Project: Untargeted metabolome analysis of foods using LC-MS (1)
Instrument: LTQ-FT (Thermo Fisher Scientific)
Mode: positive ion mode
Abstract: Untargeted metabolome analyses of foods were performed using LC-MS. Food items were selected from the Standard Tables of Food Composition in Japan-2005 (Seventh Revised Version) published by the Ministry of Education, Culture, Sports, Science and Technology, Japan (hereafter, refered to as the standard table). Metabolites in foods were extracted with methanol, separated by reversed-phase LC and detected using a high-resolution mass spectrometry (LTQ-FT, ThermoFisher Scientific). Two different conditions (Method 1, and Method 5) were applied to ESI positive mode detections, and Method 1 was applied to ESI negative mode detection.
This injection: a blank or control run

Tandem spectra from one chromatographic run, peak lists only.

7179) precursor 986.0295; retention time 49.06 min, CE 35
| m/z | rel. int. |
|---|---|
| 496.4423 | 106 |
| 688.5483 | 126 |
| 731.5961 | 205 |
| 929.8685 | 185 |
| 950.3463 | 124 |
| 969.5861 | 999 |

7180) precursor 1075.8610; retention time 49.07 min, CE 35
| m/z | rel. int. |
|---|---|
| 932.5763 | 999 |
| 936.3536 | 220 |
| 1008.8934 | 799 |

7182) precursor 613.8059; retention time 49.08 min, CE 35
| m/z | rel. int. |
|---|---|
| 304.9118 | 231 |
| 317.0312 | 115 |
| 360.2538 | 248 |
| 397.4193 | 83 |
| 414.8585 | 374 |
| 453.2338 | 159 |
| 454.9429 | 155 |
| 503.9492 | 228 |
| 509.3830 | 253 |
| 547.7646 | 198 |
| 554.6188 | 212 |
| 568.0007 | 706 |
| 585.3877 | 242 |
| 592.5409 | 460 |
| 595.1369 | 816 |
| 595.8357 | 701 |
| 596.7068 | 999 |
| 612.0701 | 240 |

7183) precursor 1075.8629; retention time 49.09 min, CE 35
| m/z | rel. int. |
|---|---|
| 321.2574 | 298 |
| 517.8269 | 999 |

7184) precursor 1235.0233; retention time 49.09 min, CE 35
| m/z | rel. int. |
|---|---|
| 630.6338 | 999 |
| 1219.3070 | 293 |

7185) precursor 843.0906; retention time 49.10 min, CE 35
| m/z | rel. int. |
|---|---|
| 553.6345 | 265 |
| 781.6365 | 999 |

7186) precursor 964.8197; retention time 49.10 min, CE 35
| m/z | rel. int. |
|---|---|
| 906.9033 | 624 |
| 953.2044 | 999 |

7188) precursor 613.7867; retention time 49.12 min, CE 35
| m/z | rel. int. |
|---|---|
| 188.0114 | 443 |
| 233.0490 | 803 |
| 461.4980 | 999 |
| 499.1746 | 785 |
| 568.6833 | 785 |
| 595.4937 | 922 |

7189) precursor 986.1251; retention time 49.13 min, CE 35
| m/z | rel. int. |
|---|---|
| 356.9332 | 244 |
| 417.3430 | 138 |
| 730.7518 | 545 |
| 898.9514 | 570 |
| 949.6393 | 350 |
| 956.9291 | 618 |
| 967.9951 | 179 |
| 969.4934 | 999 |
| 970.1052 | 211 |

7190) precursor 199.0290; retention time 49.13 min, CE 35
| m/z | rel. int. |
|---|---|
| 68.9532 | 57 |
| 78.9148 | 76 |
| 82.8719 | 142 |
| 99.9723 | 68 |
| 111.0284 | 131 |
| 121.0939 | 109 |
| 125.0454 | 60 |
| 128.0876 | 87 |
| 156.0332 | 53 |
| 157.8569 | 999 |
| 163.0746 | 68 |
| 181.0263 | 231 |

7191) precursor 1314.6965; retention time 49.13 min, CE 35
| m/z | rel. int. |
|---|---|
| 742.4912 | 80 |
| 888.9230 | 108 |
| 922.2909 | 74 |
| 1292.5168 | 999 |

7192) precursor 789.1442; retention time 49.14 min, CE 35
| m/z | rel. int. |
|---|---|
| 651.3389 | 346 |
| 771.5502 | 999 |
